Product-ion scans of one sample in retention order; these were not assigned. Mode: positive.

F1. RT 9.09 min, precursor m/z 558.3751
mz,intensity
87.0449,5
124.0872,19
195.1346,3
203.1284,4
227.2004,13
255.2340,4
292.1732,4
315.2091,4
391.1885,3
439.8049,4
503.3171,4
556.3655,5
556.4409,4
558.3749,100

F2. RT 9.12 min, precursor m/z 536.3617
mz,intensity
87.0435,15
179.1498,14
180.8990,14
198.9066,14
199.9092,11
231.8989,11
281.2976,10
282.2783,100
283.2843,15
299.3072,30
319.2390,12
533.3273,11
534.3703,15
536.3667,83

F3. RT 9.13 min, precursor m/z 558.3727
mz,intensity
87.0476,36
117.0885,27
124.0890,81
223.1000,32
227.2039,100
255.2256,51
283.2581,26
351.2773,27
405.7257,24
515.3217,53
529.6279,42
555.2363,27
556.3604,30
556.4141,69

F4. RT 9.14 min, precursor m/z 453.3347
mz,intensity
98.9623,8
98.9833,38
128.0650,13
137.0072,7
177.7986,10
187.0379,54
237.2260,8
243.8445,7
251.1248,6
256.0099,8
296.1913,9
435.3756,8
451.2228,16
453.3302,100

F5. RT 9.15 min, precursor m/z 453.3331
mz,intensity
88.0473,16
98.9841,58
183.1776,14
187.0355,100
215.1677,16
231.0692,11
282.2809,14
286.8074,10
381.6813,23
398.8669,12
451.3428,10

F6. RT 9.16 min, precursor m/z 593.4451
mz,intensity
81.0286,19
99.0809,16
115.0736,11
117.0901,100
146.1112,15
157.1070,12
166.1270,20
175.1308,49
186.1245,51
215.1463,41
233.1752,31
291.2140,22
310.3117,31
590.4009,29

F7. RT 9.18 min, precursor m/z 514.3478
mz,intensity
84.0451,33
113.1498,39
143.9533,39
145.0978,51
203.9702,33
227.1910,37
254.2715,43
389.2538,31
511.3715,33
511.4020,43
512.3424,50
512.4044,33
512.4903,51
514.3455,100

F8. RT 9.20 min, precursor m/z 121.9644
mz,intensity
121.9660,100
122.0971,13

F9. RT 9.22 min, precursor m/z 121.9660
mz,intensity
80.9413,9
96.0803,6
121.9662,100

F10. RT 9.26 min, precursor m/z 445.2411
mz,intensity
107.9682,5
149.0214,11
149.1375,5
161.0824,5
175.1344,5
192.1871,5
323.3328,6
399.2268,9
429.0807,5
437.1332,5
443.2567,8
443.2998,14
443.3292,51
445.2410,100

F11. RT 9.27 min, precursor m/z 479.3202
mz,intensity
98.9834,100
100.9798,5
116.9962,6
203.1252,5
231.0763,5
257.2737,8
267.1710,14
268.1859,8
301.0675,5
311.1327,6
336.9850,5
411.2134,7
435.3612,8
477.2975,8

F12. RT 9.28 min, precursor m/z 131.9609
mz,intensity
86.0933,11
121.9656,100
131.9614,89

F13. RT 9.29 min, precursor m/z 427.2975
mz,intensity
81.0707,5
257.1274,5
336.3212,8
408.3027,6
411.1277,5
425.3495,12
425.4062,8
425.4828,7
425.5015,8
427.3003,100

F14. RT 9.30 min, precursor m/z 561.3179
mz,intensity
124.0889,21
233.1721,11
281.2922,11
282.2777,54
300.3169,6
310.3094,72
331.2466,6
335.9032,6
399.3352,6
515.3242,7
558.3834,6
559.3823,100
559.5208,11
561.3240,81

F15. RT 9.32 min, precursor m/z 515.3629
mz,intensity
84.0454,100
98.9841,51
154.0789,21
176.9590,21
178.0131,24
215.1176,24
227.1896,30
267.1830,39
300.2906,39
469.3145,39
506.7979,36
512.5098,29
513.3243,21
513.4086,37

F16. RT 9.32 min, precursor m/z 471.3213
mz,intensity
95.0525,47
95.0844,42
124.1229,41
189.1705,69
251.0532,49
256.1260,41
299.2564,44
307.1117,53
427.2964,49
451.3751,69
451.4224,39
468.4054,69
469.3947,69
469.4359,100

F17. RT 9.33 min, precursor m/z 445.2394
mz,intensity
107.9636,14
111.1202,10
208.0570,8
341.0226,5
360.0305,8
379.3445,6
381.1330,8
399.2327,7
400.2414,14
429.1019,5
433.4839,9
442.9256,8
443.3324,73
445.2423,100

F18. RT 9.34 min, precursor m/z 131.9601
mz,intensity
80.9420,4
86.0971,17
121.9654,100
122.9648,5
131.9617,46

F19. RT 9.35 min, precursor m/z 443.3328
mz,intensity
87.0447,35
107.9699,33
183.0644,16
217.0767,28
240.1592,18
341.1955,18
375.9563,12
382.9651,13
399.2437,26
425.3032,12
429.0833,15
440.5057,23
441.3768,18
443.3322,100

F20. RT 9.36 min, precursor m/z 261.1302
mz,intensity
90.9773,5
193.9675,7
240.1082,8
261.1318,100

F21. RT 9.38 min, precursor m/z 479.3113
mz,intensity
98.9842,100
109.0856,5
158.9998,6
256.2653,5
256.2971,7
267.1691,15
268.1743,6
313.1973,5
435.3604,9
436.8206,5
463.8103,9
465.1009,5
465.2221,5
477.3116,10

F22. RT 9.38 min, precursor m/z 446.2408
mz,intensity
107.9708,48
138.9590,18
190.9203,19
216.1092,19
306.2989,19
327.2203,19
341.1901,25
359.0333,19
399.2306,56
400.2461,19
443.2621,24
443.3342,100
444.3402,43
446.2395,65

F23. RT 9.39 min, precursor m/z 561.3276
mz,intensity
124.0852,13
128.0673,9
140.0686,8
185.0224,8
190.8987,10
282.2777,56
309.3300,14
310.3102,65
372.2214,9
515.3167,12
559.3802,92
559.5104,18
559.5778,9
561.3276,100

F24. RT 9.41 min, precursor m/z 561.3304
mz,intensity
124.0863,10
125.0891,9
133.0907,11
228.1226,10
281.3015,16
282.2791,53
282.3127,17
299.1241,10
299.3098,10
309.3272,15
310.2501,9
310.3099,75
559.3845,100
559.5120,57

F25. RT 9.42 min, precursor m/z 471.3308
mz,intensity
80.9465,7
105.0704,6
121.1002,6
138.9106,5
149.1416,9
260.2463,7
289.1505,6
302.1685,5
362.0733,6
453.3467,5
469.3163,8
469.3859,7
469.4247,6
471.3265,100

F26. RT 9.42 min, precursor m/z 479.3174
mz,intensity
98.9842,96
103.0408,7
156.0177,7
228.2280,5
250.1187,6
267.1656,7
268.1417,5
283.2585,5
311.1329,11
435.3620,30
438.1917,6
477.3973,7
477.4871,9
479.3231,100

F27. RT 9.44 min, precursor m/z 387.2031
mz,intensity
80.9510,6
190.8992,4
236.0459,4
318.9825,3
339.3371,7
340.3424,3
341.1377,4
341.1857,4
368.3441,5
385.2531,34
385.2977,5
387.1989,100

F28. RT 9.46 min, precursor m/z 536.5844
mz,intensity
182.9136,10
198.9108,14
260.1197,11
270.2865,10
282.2821,100
283.2823,28
285.2978,13
458.9838,12
472.7920,10
479.3230,16
498.3108,10
519.2761,10
534.3231,14
534.3748,10

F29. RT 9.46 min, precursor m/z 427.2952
mz,intensity
90.9744,63
133.0809,70
222.0286,73
237.0789,67
313.1224,43
315.1302,60
380.9427,48
412.2902,48
424.4865,100
425.2718,43
425.3311,90
425.3914,55
425.4869,95

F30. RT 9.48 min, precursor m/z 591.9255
mz,intensity
227.2022,100
256.2275,41
283.1810,50
283.2647,54
310.3097,90
464.0182,38
588.5425,71
588.5714,54
588.8896,42
589.3550,83
589.3895,96
590.3138,42
590.3918,40
591.9213,89

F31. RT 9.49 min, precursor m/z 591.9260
mz,intensity
227.2000,50
255.2338,18
283.2716,18
285.8087,18
310.3076,100
311.3201,20
384.2467,18
588.3893,33
588.5476,68
589.3521,40
589.3865,59
589.4417,32
590.3616,20
591.9230,37

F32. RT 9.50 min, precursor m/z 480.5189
mz,intensity
98.9833,14
106.9668,3
133.0881,4
228.2461,3
239.1483,3
256.2650,5
257.2476,3
284.1751,4
311.1514,3
340.9715,4
436.9791,7
465.4743,3
478.5439,5
480.5119,100

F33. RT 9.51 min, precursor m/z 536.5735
mz,intensity
215.1087,6
256.2721,6
282.2789,65
283.2866,14
284.2963,13
299.3138,6
302.1991,6
393.2238,6
479.3242,9
497.2770,6
499.2834,7
521.5894,6
533.3369,10
536.5795,100

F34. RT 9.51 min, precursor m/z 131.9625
mz,intensity
86.0965,20
103.9539,5
121.9651,100
131.9615,56

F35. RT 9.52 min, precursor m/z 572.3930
mz,intensity
227.2019,7
229.1496,7
233.1514,9
251.1745,7
283.2804,10
309.7140,7
400.8491,7
438.2065,8
470.3277,7
569.5615,9
570.3555,8
570.4012,11
570.4601,8
572.3907,100

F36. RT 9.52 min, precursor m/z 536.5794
mz,intensity
181.1039,7
198.9079,5
223.0665,6
264.2758,5
282.2796,30
284.2934,22
284.8047,5
299.3004,8
309.3274,5
366.9963,6
479.3352,9
480.3400,8
534.3809,6
536.5804,100

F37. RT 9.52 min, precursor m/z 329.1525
mz,intensity
90.0625,8
133.0992,7
190.9730,7
217.1898,7
223.1162,6
283.1568,18
327.2174,5
327.2455,7
327.2685,7
327.3914,6
329.1574,100

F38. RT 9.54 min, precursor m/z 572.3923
mz,intensity
108.8768,8
175.1380,11
227.2015,14
240.1470,8
305.1735,12
318.7223,9
349.9193,9
471.2240,7
527.3639,16
553.4222,10
569.3043,7
569.9301,8
570.4148,9
572.3955,100

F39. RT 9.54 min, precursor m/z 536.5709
mz,intensity
87.0427,5
100.0542,7
131.0692,4
206.8776,4
281.2982,7
282.2811,37
283.2875,11
284.2941,7
284.8174,5
458.7184,5
479.3286,7
533.3789,7
534.5103,4
536.5764,100

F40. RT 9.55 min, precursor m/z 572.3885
mz,intensity
193.1318,8
256.2610,8
300.2935,12
312.3205,8
403.0235,11
437.1917,14
499.3369,8
523.0825,11
553.0120,8
569.5673,10
570.2452,11
570.4249,13
570.5444,8
572.3935,100

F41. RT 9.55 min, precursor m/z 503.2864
mz,intensity
253.2175,4
333.0086,9
358.7637,5
363.1707,4
365.1862,6
437.2049,5
457.2768,9
461.3150,4
482.4304,4
500.3647,9
500.4102,7
501.2882,10
501.3460,14
503.2827,100

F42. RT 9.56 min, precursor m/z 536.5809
mz,intensity
128.1050,3
159.1133,4
263.1635,5
264.2644,3
282.2807,33
284.2954,13
299.0685,4
299.3085,4
305.2074,4
479.3310,11
519.5285,7
533.3577,4
534.6153,4
536.5767,100

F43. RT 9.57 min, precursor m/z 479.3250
mz,intensity
98.9851,16
157.1206,4
233.1743,5
245.1411,5
267.1714,6
274.0531,4
311.1315,9
336.9699,4
355.1122,4
371.7979,3
410.9740,5
435.3535,6
477.2971,7
479.3233,100

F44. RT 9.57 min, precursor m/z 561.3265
mz,intensity
130.0614,6
155.1037,6
282.2849,12
310.3087,14
399.2379,6
515.3216,10
516.3205,11
519.2526,6
558.3836,8
559.2861,6
559.3102,7
559.3817,89
559.5121,38
561.3239,100

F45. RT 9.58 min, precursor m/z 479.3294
mz,intensity
80.9461,3
98.9841,22
203.1766,3
226.2050,4
253.1331,3
267.1716,4
279.1581,4
311.1353,6
431.1873,3
435.3563,9
439.2081,5
477.3029,6
477.8220,3
479.3234,100

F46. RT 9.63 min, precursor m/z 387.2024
mz,intensity
122.0640,8
125.0922,5
158.9622,6
283.1478,5
304.1500,4
317.0678,9
341.1878,23
343.0070,4
371.2204,5
385.0308,4
385.1684,5
385.2430,28
385.2897,28
387.1993,100

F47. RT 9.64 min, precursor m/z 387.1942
mz,intensity
80.9446,3
204.1782,4
252.8706,5
295.1601,4
297.1791,4
341.1924,11
342.1927,3
368.3142,6
384.4513,4
385.2145,6
385.2538,8
385.2953,17
387.1986,100

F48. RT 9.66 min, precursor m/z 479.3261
mz,intensity
98.9821,36
120.0844,4
124.9356,5
181.9542,6
281.3396,9
292.2007,5
294.2486,4
311.1355,15
360.1313,20
431.3473,4
435.3559,12
437.3636,8
477.2766,6
479.3198,100

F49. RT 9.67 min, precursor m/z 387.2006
mz,intensity
90.9736,3
253.1129,5
271.1727,4
283.1649,6
299.1445,5
341.2042,3
369.3780,3
371.2293,3
381.7499,3
383.0170,3
384.2777,4
385.2563,24
385.2914,16
387.1972,100

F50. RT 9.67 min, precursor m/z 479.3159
mz,intensity
98.9845,100
228.2855,8
303.1547,6
309.7138,7
311.1345,10
325.2186,7
334.1721,7
337.1519,8
412.8530,6
435.3558,7
462.4638,6
465.3791,6
476.2543,6
477.3175,9

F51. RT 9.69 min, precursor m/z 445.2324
mz,intensity
80.9479,14
165.0716,21
167.1051,15
184.0735,12
255.2346,26
278.1432,22
344.7769,20
357.1934,13
358.7743,20
399.2325,20
400.2220,22
443.2974,100
443.3257,87

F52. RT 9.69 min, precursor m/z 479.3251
mz,intensity
80.9722,3
98.9853,17
124.9375,13
141.0877,4
178.0779,4
267.1742,5
310.1895,4
311.1361,9
329.1276,4
340.9658,4
382.8568,4
435.3664,11
436.3794,5
479.3257,100

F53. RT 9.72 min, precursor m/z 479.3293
mz,intensity
85.0982,3
98.9841,16
124.9378,3
189.1624,3
267.1678,12
268.1725,3
311.1340,6
323.9271,3
421.1740,3
433.3559,3
435.3651,5
437.3819,3
476.2793,3
479.3230,100

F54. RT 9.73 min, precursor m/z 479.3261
mz,intensity
87.0374,3
98.9842,31
185.9885,4
239.1593,5
267.1711,7
269.0883,3
272.9789,5
311.1375,12
311.1801,3
435.3661,4
436.3603,5
477.2286,4
477.2930,4
479.3239,100

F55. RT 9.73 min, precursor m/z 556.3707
mz,intensity
87.0435,100
124.0858,31
149.9612,28
289.1093,18
371.9140,20
401.2324,23
509.5094,30
553.3491,28
553.4357,18
553.8257,18
553.8647,27
554.3677,38
554.4181,41
556.3674,44

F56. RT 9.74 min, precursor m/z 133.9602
mz,intensity
79.0552,7
87.0998,8
121.9676,7
123.9628,100
133.9592,18

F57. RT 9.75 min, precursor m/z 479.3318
mz,intensity
98.9842,100
124.9388,31
155.0815,18
167.0775,16
181.9492,17
190.8981,16
237.1825,15
239.1485,22
267.1735,27
311.1389,54
421.2010,22
435.3677,35
436.3642,16
438.3727,16

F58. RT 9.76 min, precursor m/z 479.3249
mz,intensity
82.9445,2
90.9765,4
98.9844,18
124.9407,2
255.1612,2
261.1399,2
311.1391,2
312.1237,2
402.8317,3
415.0077,3
450.2309,2
454.9848,2
477.3003,4
479.3221,100

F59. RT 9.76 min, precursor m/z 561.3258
mz,intensity
117.0917,4
189.1557,4
226.9565,5
282.2721,8
283.2045,5
309.3242,5
310.3093,11
480.3349,5
515.3159,7
540.5359,5
559.3318,5
559.3810,81
559.5175,24
561.3235,100

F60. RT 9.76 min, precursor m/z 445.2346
mz,intensity
169.0550,12
243.9329,19
260.9760,13
312.8967,17
341.1505,14
351.0926,14
369.2417,14
376.9870,15
399.2299,21
400.1150,17
400.2360,17
443.0091,21
443.2985,71
443.3343,100

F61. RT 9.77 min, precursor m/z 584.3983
mz,intensity
81.0329,19
140.0663,14
157.1154,20
158.1241,13
203.1465,18
309.2173,12
520.3075,12
537.5206,12
545.0124,14
581.4880,14
582.3212,26
582.3672,78
582.8767,30
584.3952,100

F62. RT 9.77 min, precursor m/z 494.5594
mz,intensity
87.0426,5
98.9844,19
137.1343,4
143.1084,5
187.0337,4
236.8715,4
239.1754,5
283.1771,6
427.8706,4
454.3289,4
457.3554,4
477.2816,5
491.2428,4
494.5655,100

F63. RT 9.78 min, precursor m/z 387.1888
mz,intensity
164.1114,38
217.0768,29
218.9239,25
255.1636,26
319.1531,34
330.1975,28
341.1970,100
342.1928,41
344.9984,25
369.9823,52
373.3698,22
385.2548,95
385.2999,76

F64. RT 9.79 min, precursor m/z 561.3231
mz,intensity
282.2664,6
282.2940,5
310.3109,9
357.1540,4
458.2711,4
479.3483,5
504.1617,7
515.3262,6
516.3161,6
517.8922,6
519.2574,8
559.3839,100
559.5150,25
561.3232,70

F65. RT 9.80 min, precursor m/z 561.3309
mz,intensity
117.0877,3
124.0896,3
190.9101,3
282.2831,7
299.3171,5
310.3123,5
327.3421,6
515.3243,5
515.3674,3
519.2708,4
520.2644,4
559.3834,71
559.5183,36
561.3252,100

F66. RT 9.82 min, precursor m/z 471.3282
mz,intensity
90.9757,5
133.0866,5
155.0665,5
228.9474,6
240.2883,7
242.2902,7
289.0615,7
335.0109,7
336.9652,6
449.2917,5
452.4014,4
468.2714,4
469.3828,11
471.3315,100

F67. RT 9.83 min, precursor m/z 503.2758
mz,intensity
233.1791,24
274.8967,25
341.1990,27
368.3011,18
368.9934,22
399.2166,15
425.3228,17
438.0416,17
457.2706,39
459.3579,30
487.3198,18
496.8546,17
500.3590,25
501.3425,100

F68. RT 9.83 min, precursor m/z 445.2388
mz,intensity
80.9482,5
107.9723,5
173.9796,4
193.1967,6
227.0442,6
242.7482,10
341.1501,4
362.0036,4
375.1868,6
399.2381,18
400.2314,11
443.3004,25
443.3287,30
445.2390,100

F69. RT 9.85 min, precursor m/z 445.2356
mz,intensity
159.1138,18
183.1467,29
204.9831,12
226.0863,16
239.2408,13
263.2195,13
276.9388,11
283.1521,13
336.0143,16
341.0249,14
388.2617,11
399.2152,23
443.2975,68
443.3343,100

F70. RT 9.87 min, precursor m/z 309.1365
mz,intensity
83.0821,56
121.1030,39
123.0782,71
137.0573,63
172.9753,90
179.1009,56
192.9099,100
194.0732,46
210.0831,80
251.0326,39
291.2332,73
292.1740,73
307.1515,71

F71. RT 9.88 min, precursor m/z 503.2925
mz,intensity
165.1203,6
335.0028,6
346.9505,7
399.2404,7
415.2476,6
424.3868,8
437.1917,6
457.2739,17
477.4127,6
501.2525,6
501.2993,8
501.3269,11
501.3735,8
503.2853,100

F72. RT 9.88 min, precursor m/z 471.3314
mz,intensity
80.9488,6
98.9856,6
133.0886,7
139.0726,5
141.1252,7
165.0864,6
221.1347,6
289.2781,5
437.2048,6
468.4265,8
469.3108,13
469.3648,6
469.4768,5
471.3293,100

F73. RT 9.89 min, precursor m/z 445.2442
mz,intensity
80.9462,4
167.0719,6
177.1167,4
252.1923,4
257.0831,5
277.0564,4
341.1946,5
365.1650,5
390.0643,5
399.2393,10
427.2657,4
443.2974,25
443.3293,17
445.2410,100

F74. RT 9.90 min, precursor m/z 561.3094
mz,intensity
87.0411,10
90.9734,10
233.0791,10
247.0862,7
310.3015,13
351.0771,7
515.3153,19
516.3217,8
517.3018,7
519.2655,8
544.5148,8
558.4534,10
559.3788,100
559.5109,51

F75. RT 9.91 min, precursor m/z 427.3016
mz,intensity
90.9751,8
119.0888,5
133.1021,3
138.0547,5
213.1151,7
347.2731,4
359.1829,4
367.1334,3
385.1694,5
424.4471,5
424.4835,9
425.4685,9
425.4933,9
427.3063,100

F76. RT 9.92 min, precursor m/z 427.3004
mz,intensity
90.9762,36
198.0167,5
231.9244,5
249.1061,4
258.0953,7
366.9310,4
373.1104,7
384.9519,5
409.2529,4
424.4325,4
424.5108,6
425.4135,4
425.4514,13
427.3050,100

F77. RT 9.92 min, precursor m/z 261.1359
mz,intensity
131.0854,93
220.1208,100
233.0690,82

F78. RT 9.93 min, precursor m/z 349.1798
mz,intensity
80.9481,75
90.9779,100
195.0939,75
207.0984,71
279.0099,87
302.2119,87
347.1902,75
347.3290,83

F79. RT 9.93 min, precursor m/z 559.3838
mz,intensity
101.0625,3
124.0870,6
140.0748,4
175.1290,3
367.3497,4
390.9579,4
411.2885,6
511.3028,4
515.3157,7
556.3875,6
557.3223,6
557.3603,3
557.4053,4
559.3816,100

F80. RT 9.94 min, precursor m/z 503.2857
mz,intensity
124.0861,5
140.0613,7
165.9224,5
168.0376,4
198.0132,4
255.1608,6
301.1659,4
426.9183,4
457.2766,10
500.9866,7
501.2663,5
501.3194,6
501.3537,9
503.2834,100

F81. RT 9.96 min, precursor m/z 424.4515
mz,intensity
90.9757,48
99.1172,10
121.0297,11
130.0953,13
158.1882,11
190.9001,11
200.2053,11
240.9647,10
314.3318,10
359.2103,12
377.3237,11
379.3005,16
410.2931,14
424.4545,100

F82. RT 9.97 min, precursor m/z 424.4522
mz,intensity
90.9759,12
195.1255,6
206.9482,7
209.0791,6
221.1510,8
229.2438,10
240.1474,9
303.2261,6
307.1187,6
363.1203,8
406.2589,6
407.3410,6
422.3869,14
424.4544,100

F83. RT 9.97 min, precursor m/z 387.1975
mz,intensity
330.9817,5
338.9822,4
341.1953,13
342.9310,4
385.2533,57
387.1998,100

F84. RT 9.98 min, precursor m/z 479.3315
mz,intensity
80.9441,21
90.9770,39
98.9817,64
99.0910,24
124.9368,29
267.1788,17
268.1786,34
272.9733,17
311.1408,100
329.1411,22
341.2115,30
383.1263,23
409.2653,29
432.3617,22

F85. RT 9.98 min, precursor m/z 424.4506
mz,intensity
123.0063,13
141.1647,8
149.1326,8
186.8907,8
189.0395,8
239.1447,12
283.1730,9
309.1418,10
356.0684,8
363.2489,8
373.0013,25
407.1183,10
422.4365,10
424.4543,100

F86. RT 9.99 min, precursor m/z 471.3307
mz,intensity
119.0849,4
162.0814,6
179.0807,4
217.0488,4
218.9150,4
249.0899,5
401.0058,4
402.9637,4
413.3116,6
468.3513,5
468.4193,9
468.4769,5
469.4204,8
471.3302,100

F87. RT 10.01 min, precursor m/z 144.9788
mz,intensity
121.9659,100
123.9637,2
131.9616,42
144.9819,41

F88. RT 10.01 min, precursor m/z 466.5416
mz,intensity
89.0661,6
97.1025,4
148.0315,5
162.0121,6
227.2010,4
239.1461,4
397.8109,5
400.9368,5
422.1948,7
429.2133,4
449.3649,8
463.4950,5
464.2998,6
466.5347,100

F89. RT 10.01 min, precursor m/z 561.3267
mz,intensity
163.0712,4
184.0586,5
222.9805,4
282.2817,6
308.1841,3
310.3169,4
374.1193,3
479.3332,4
515.3175,11
516.3224,8
559.3815,75
559.4543,4
559.5212,19
561.3224,100

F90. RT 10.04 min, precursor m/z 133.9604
mz,intensity
121.9673,10
122.9679,10
123.9633,100
124.9682,5
133.9608,33

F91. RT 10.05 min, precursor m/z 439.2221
mz,intensity
80.9761,15
87.0427,16
90.9705,14
98.9849,100
100.9891,35
134.0313,14
147.1196,18
203.1289,26
262.1852,19
268.1887,15
270.9925,14
396.9803,17
437.2025,52
437.2737,14

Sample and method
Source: Homo sapiens
MS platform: maXis
Study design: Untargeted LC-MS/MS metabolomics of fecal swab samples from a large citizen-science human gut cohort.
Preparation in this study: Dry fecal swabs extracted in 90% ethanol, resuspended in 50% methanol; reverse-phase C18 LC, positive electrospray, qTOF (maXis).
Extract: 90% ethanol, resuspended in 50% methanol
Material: feces
Dataset: AmericanGut3K dataset
Tags: Fecal
